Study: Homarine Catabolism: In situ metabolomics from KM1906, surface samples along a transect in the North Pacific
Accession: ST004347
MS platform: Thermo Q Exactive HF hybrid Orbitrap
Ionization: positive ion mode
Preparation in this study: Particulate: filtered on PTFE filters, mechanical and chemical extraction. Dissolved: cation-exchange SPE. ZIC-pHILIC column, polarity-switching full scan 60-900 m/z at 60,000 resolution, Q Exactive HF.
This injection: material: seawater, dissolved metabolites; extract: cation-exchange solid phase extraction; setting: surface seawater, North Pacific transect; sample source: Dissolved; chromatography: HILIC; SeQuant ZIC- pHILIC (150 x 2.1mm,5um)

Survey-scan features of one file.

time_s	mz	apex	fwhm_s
7	179.064	7.0e4	10
7	124.056	5.9e4	8
7	227.372	6.2e4	8
8	101.108	4.9e4	7
8	172.109	3.7e4	6
9	436.343	7.0e4	72
9	73.079	5.9e4	6
9	74.131	5.0e4	5
9	480.203	4.2e4	4
9	423.157	3.8e4	5
10	365.104	7.6e4	6
10	367.094	7.4e4	7
10	436.178	6.9e4	6
10	358.201	6.3e4	68
11	285.201	6.5e4	85
11	708.512	5.6e4	30
11	140.143	3.2e4	18
12	312.229	5.5e4	13
13	354.099	5.2e4	9
13	319.055	2.7e4	8
13	115.076	2.2e4	18
13	160.023	2.1e4	55
13	156.991	1.8e4	26
15	388.212	3.3e4	14
15	136.076	2.9e4	20
15	158.097	2.7e4	30
15	130.065	2.5e4	13
16	96.056	3.2e4	15
16	88.051	2.8e4	23
16	113.071	2.1e4	18
16	318.301	2.0e4	57
16	213.094	1.9e4	22
17	105.045	3.4e4	7
17	273.254	3.0e4	11
18	287.121	2.1e4	18
18	149.014	2.1e4	6
18	209.013	1.9e4	20
18	310.061	1.8e4	8
18	399.891	1.7e4	11
18	153.102	1.7e4	8
18	117.066	1.6e4	35
19	139.988	4.3e4	49
19	416.374	1.8e4	10
19	243.207	1.8e4	7
19	138.092	1.7e4	16
19	173.117	1.6e4	12
19	193.002	2.8e4	14
19	218.212	2.1e4	51
19	460.270	1.8e4	39
19	127.075	1.7e4	11
19	452.295	1.5e4	13
19	262.238	1.5e4	6
20	156.102	2.3e4	17
20	196.081	2.0e4	51
21	84.058	2.5e4	21
21	125.096	2.0e4	32
22	225.135	2.3e4	16
22	149.117	2.3e4	51
22	142.159	1.7e4	10
23	144.081	2.4e4	49
23	314.148	2.3e4	34
23	141.983	2.0e4	75
23	147.959	1.8e4	7
24	288.113	6.2e4	62
24	186.953	2.2e4	65
24	155.107	2.1e4	7
24	537.166	1.8e4	8
24	302.306	1.6e4	18
24	154.086	1.4e4	7
25	141.113	7.1e4	20
25	133.105	6.1e4	31
25	213.065	2.0e4	50
25	478.866	1.6e4	14
25	394.353	1.5e4	22
26	159.102	1.6e4	11
26	382.877	1.5e4	16
27	313.176	2.3e4	45
27	359.205	2.0e4	12
27	151.112	1.5e4	16
27	142.086	1.4e4	13
28	255.075	4.0e4	41
28	356.280	2.1e4	63
28	193.134	2.1e4	81
28	371.327	1.8e4	17
28	104.107	1.8e4	24
28	242.223	1.6e4	13
30	381.384	2.0e4	8
30	208.935	1.9e4	28
30	110.061	1.9e4	20
30	447.348	1.5e4	8
31	147.081	2.3e4	25
31	141.091	1.7e4	24
31	234.207	1.4e4	6
32	227.365	1.9e4	14
32	166.975	1.7e4	81
32	182.118	1.5e4	14
33	141.113	6.8e4	5
33	234.918	3.1e4	72
33	151.097	1.5e4	19
34	243.055	4.4e4	47
35	367.332	1.5e4	8
35	234.134	1.5e4	68
35	130.123	1.4e4	6
35	438.380	2.1e4	24
35	275.278	2.0e4	18
37	82.066	1.5e4	13
37	91.030	6.8e4	58
37	399.395	2.1e4	19
37	123.056	2.1e4	30
37	383.114	2.1e4	57
37	85.051	1.8e4	12
37	185.154	1.7e4	7
37	72.045	1.6e4	55
38	212.033	3.3e4	82
38	133.064	1.8e4	47
39	74.061	4.6e4	206
39	126.092	1.7e4	31
39	124.039	1.6e4	12
40	371.327	1.8e4	52
40	166.117	1.5e4	15
42	141.113	7.2e4	10
42	168.946	3.0e4	82
42	120.056	1.9e4	17
42	261.144	1.5e4	22
43	91.055	4.7e4	59
43	154.086	2.3e4	25
43	183.030	2.1e4	40
43	384.146	2.0e4	66
43	181.122	1.8e4	19
43	185.117	1.5e4	7
44	249.185	2.0e4	42
44	208.170	1.8e4	59
44	537.167	1.7e4	11
44	193.095	1.7e4	37
44	381.384	1.6e4	9
44	156.102	1.4e4	18
45	116.053	2.4e4	79
45	227.362	2.1e4	12
45	78.956	1.9e4	39
45	153.102	1.8e4	26
45	65.027	1.7e4	44
46	171.138	3.0e4	46
46	208.181	1.9e4	57
46	243.207	1.8e4	21
47	338.056	2.5e4	77
47	191.111	2.5e4	40
47	60.058	1.6e4	11
47	142.086	1.6e4	13
48	141.113	7.0e4	5
48	124.112	2.1e4	18
48	497.970	1.8e4	12
48	325.081	1.8e4	28
48	322.910	1.5e4	51
49	475.298	2.4e4	66
49	227.201	2.1e4	33
49	262.238	1.8e4	61
49	482.406	1.8e4	44
49	382.877	1.7e4	10
49	251.985	1.5e4	15
49	126.066	1.5e4	68
49	184.038	3.7e4	8
49	478.866	1.9e4	60
49	343.154	1.5e4	21
49	199.144	1.4e4	23
50	111.081	1.5e4	23
51	100.040	1.7e4	21
51	234.206	1.4e4	14
51	139.050	1.4e4	26
51	323.269	1.4e4	12
52	399.891	1.9e4	65
52	381.384	1.5e4	19
53	227.358	2.0e4	8
53	552.871	1.8e4	33
53	243.207	1.8e4	42
53	73.040	1.7e4	18
53	82.066	1.6e4	15
53	139.112	1.4e4	7
53	288.253	1.4e4	22
54	246.243	2.2e4	33
54	88.022	1.7e4	65
55	117.066	1.7e4	20
55	382.083	1.7e4	40
56	394.353	1.8e4	8
58	304.248	2.0e4	40
58	227.355	1.9e4	18
58	251.223	1.7e4	42
58	257.070	1.5e4	41
59	235.081	2.6e4	30
59	138.066	2.5e4	42
59	377.244	1.8e4	9
59	399.395	1.5e4	22
60	91.051	3.0e4	50
60	240.918	1.6e4	9
61	302.306	2.1e4	22
65	355.369	2.1e4	66
65	166.050	1.9e4	67
65	284.295	1.5e4	21
66	123.056	1.9e4	9
66	209.013	1.7e4	11
66	229.199	1.5e4	7
